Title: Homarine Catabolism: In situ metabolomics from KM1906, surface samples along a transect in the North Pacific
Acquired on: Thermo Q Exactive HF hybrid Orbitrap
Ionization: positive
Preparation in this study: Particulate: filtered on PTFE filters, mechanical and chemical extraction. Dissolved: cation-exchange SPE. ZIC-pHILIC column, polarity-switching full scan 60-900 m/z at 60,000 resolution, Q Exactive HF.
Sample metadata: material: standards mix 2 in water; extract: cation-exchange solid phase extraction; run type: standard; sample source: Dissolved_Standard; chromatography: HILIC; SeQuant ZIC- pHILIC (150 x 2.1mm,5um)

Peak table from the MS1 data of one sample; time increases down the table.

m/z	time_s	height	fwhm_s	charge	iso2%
106.053	419	4.1e4	10	-	-
128.079	420	1.2e5	29	-	-
114.058	420	7.6e4	22	-	-
239.113	420	6.4e4	6	-	-
135.067	420	5.9e4	18	-	-
204.123	420	5.3e4	26	-	-
166.050	420	4.9e4	17	-	-
227.281	422	7.7e4	28	-	-
475.298	422	5.4e4	21	-	-
81.045	423	1.4e5	163	-	-
115.095	423	4.9e4	34	-	-
172.097	423	4.5e4	6	-	-
252.109	424	9.3e4	14	-	-
112.360	424	7.9e4	16	-	-
111.743	424	7.4e4	23	-	-
436.343	424	6.3e4	31	-	-
252.144	424	5.6e4	9	-	-
198.185	424	5.4e4	9	-	-
130.967	424	4.8e4	6	-	-
206.139	424	4.7e4	11	-	-
69.045	425	1.2e5	37	-	-
136.051	425	7.8e4	12	-	-
392.288	425	7.6e4	24	-	-
96.056	425	5.5e4	12	-	-
141.139	425	4.0e4	9	-	-
172.153	425	3.4e4	9	-	-
105.070	425	3.3e4	6	-	-
87.045	425	1.4e5	22	-	-
153.077	425	1.2e5	26	-	-
464.082	425	6.9e4	18	-	-
411.990	425	5.4e4	32	-	-
156.015	425	5.2e4	19	-	-
140.107	425	4.5e4	11	-	-
227.184	425	4.3e4	47	-	-
224.091	426	1.7e5	16	-	-
98.061	426	6.3e4	30	-	-
178.123	426	4.9e4	8	-	-
209.154	426	4.9e4	16	-	-
315.301	426	4.8e4	8	-	-
86.097	426	4.8e4	16	-	-
114.055	428	1.8e5	26	-	-
203.139	428	6.4e4	18	-	-
162.009	428	4.0e4	26	-	-
188.958	429	6.1e4	34	-	-
151.012	429	5.5e4	26	-	-
214.984	429	5.3e4	43	-	-
111.056	430	6.9e4	18	-	-
271.275	430	6.3e4	47	-	-
188.128	430	5.7e4	26	-	-
233.112	430	5.3e4	31	-	-
212.165	430	5.1e4	31	-	-
141.114	431	1.5e5	128	-	-
190.958	431	5.4e4	16	-	-
411.170	431	4.5e4	12	-	-
73.066	431	4.5e4	5	-	-
126.075	431	3.4e4	6	-	-
200.968	432	4.5e4	11	-	-
186.953	432	4.2e4	20	-	-
299.258	432	4.2e4	12	-	-
292.014	433	4.7e4	7	-	-
216.096	433	4.4e4	27	-	-
101.108	433	3.5e4	9	-	-
167.154	434	1.1e5	78	-	-
179.629	434	6.0e4	23	-	-
178.384	434	5.5e4	25	-	-
153.091	434	5.0e4	11	-	-
205.086	434	3.3e4	4	-	-
136.022	435	9.7e4	71	-	-
115.948	435	6.0e4	11	-	-
167.107	435	5.5e4	26	-	-
272.970	435	5.0e4	48	-	-
112.087	435	4.5e4	8	-	-
230.175	435	3.9e4	9	-	-
340.133	435	3.8e4	6	-	-
107.061	435	2.7e4	8	-	-
427.144	436	1.4e5	17	-	-
237.058	436	6.6e4	20	-	-
324.077	436	6.2e4	24	-	-
261.121	436	5.8e4	20	-	-
141.984	436	5.7e4	14	-	-
60.058	436	5.7e4	26	-	-
123.965	436	4.7e4	11	-	-
291.108	436	4.0e4	23	-	-
182.165	436	3.9e4	35	-	-
195.123	436	3.3e4	5	-	-
77.039	436	3.3e4	10	-	-
128.107	436	3.2e4	36	-	-
278.113	436	1.4e5	24	-	-
140.144	436	5.3e4	36	-	-
115.076	436	3.8e4	14	-	-
198.149	436	3.6e4	25	-	-
313.090	437	1.7e5	20	-	-
88.113	437	1.0e5	205	-	-
194.998	437	6.5e4	14	-	-
164.971	437	5.9e4	17	-	-
198.185	437	4.7e4	76	-	-
234.186	437	4.6e4	11	-	-
171.102	437	3.5e4	12	-	-
439.354	437	2.8e4	14	-	-
95.019	438	6.1e4	53	-	-
142.159	438	3.0e4	16	-	-
157.134	439	5.6e4	14	-	-
227.176	439	4.8e4	20	-	-
208.170	439	4.3e4	33	-	-
119.992	440	1.7e5	17	-	-
100.937	440	7.4e4	15	-	-
322.109	440	5.1e4	21	-	-
285.200	440	4.4e4	18	-	-
101.060	440	3.2e4	21	-	-
110.061	440	3.1e4	26	-	-
82.053	440	2.9e4	5	-	-
163.981	441	1.1e5	24	-	-
112.076	441	8.0e4	16	-	-
96.056	441	3.6e4	9	-	-
184.181	441	3.6e4	24	-	-
97.029	441	3.0e4	14	-	-
134.007	441	2.7e4	19	-	-
171.138	442	5.5e4	67	-	-
443.151	442	5.1e4	20	-	-
90.917	442	4.7e4	12	-	-
145.069	442	4.6e4	17	-	-
252.144	442	4.3e4	35	-	-
245.195	442	4.3e4	26	-	-
136.994	442	4.3e4	14	-	-
208.935	442	3.6e4	30	-	-
91.051	442	3.3e4	13	-	-
160.995	442	3.0e4	7	-	-
110.072	442	2.9e4	8	-	-
338.083	443	1.7e5	23	-	-
139.058	443	7.1e4	30	-	-
89.080	443	3.8e4	29	-	-
425.267	443	3.7e4	13	-	-
121.102	443	3.6e4	6	-	-
316.285	443	3.6e4	30	-	-
218.103	443	3.5e4	25	-	-
140.986	443	3.5e4	6	-	-
108.081	443	3.1e4	9	-	-
148.039	443	2.5e4	8	-	-
332.075	444	1.5e5	22	-	-
299.126	444	5.4e4	20	-	-
185.117	444	5.3e4	21	-	-
205.086	444	4.2e4	5	-	-
193.159	444	3.6e4	19	-	-
157.170	444	3.2e4	24	-	-
82.066	444	3.1e4	21	-	-
260.151	444	3.1e4	13	-	-
230.917	444	2.9e4	13	-	-
126.092	444	2.8e4	6	-	-
168.066	445	1.0e5	25	-	-
170.118	445	4.7e4	13	-	-
273.127	445	4.4e4	28	-	-
382.219	445	4.4e4	13	-	-
292.015	445	3.4e4	18	-	-
88.051	445	3.0e4	15	-	-
109.077	445	2.8e4	9	-	-
93.070	445	2.6e4	11	-	-
167.093	445	2.6e4	11	-	-
367.208	446	1.3e5	18	-	-
593.239	446	1.2e5	18	1	-
355.172	446	8.2e4	16	-	-
322.186	446	7.4e4	22	-	-
320.115	446	6.8e4	20	-	-
60.058	446	5.5e4	11	-	-
384.403	446	4.9e4	21	-	-
371.327	446	3.9e4	31	-	-
380.192	446	3.7e4	7	-	-
587.229	446	3.0e4	6	-	-
464.374	446	3.0e4	11	-	-
520.356	446	2.8e4	18	-	-
126.055	446	9.1e4	36	-	-
203.139	446	6.1e4	7	-	-
297.049	446	4.9e4	27	-	-
187.080	446	4.4e4	25	-	-
493.328	446	4.0e4	45	-	-
169.123	446	3.8e4	26	-	-
89.060	446	3.7e4	19	-	-
216.160	446	2.9e4	10	-	-
140.126	446	2.8e4	20	-	-
182.191	447	2.9e4	18	-	-
398.093	448	1.2e5	17	-	-
218.212	448	2.8e4	13	-	-
105.045	449	6.4e4	96	-	-
527.189	449	6.3e4	26	-	-
332.186	449	3.3e4	24	-	-
227.279	449	3.2e4	17	-	-
139.075	449	3.1e4	21	-	-
166.087	449	2.5e4	7	-	-
156.102	450	4.0e4	23	-	-
170.154	450	2.9e4	11	-	-
158.986	450	2.7e4	15	-	-
72.045	450	2.5e4	15	-	-
251.223	450	2.4e4	23	-	-
158.165	451	4.7e4	26	-	-
312.041	451	4.1e4	32	-	-
191.164	451	3.4e4	16	-	-
270.085	451	3.2e4	4	-	-
81.071	451	3.0e4	12	-	-
356.280	451	2.7e4	16	-	-
124.898	452	5.0e4	22	-	-
384.359	452	3.8e4	14	-	-
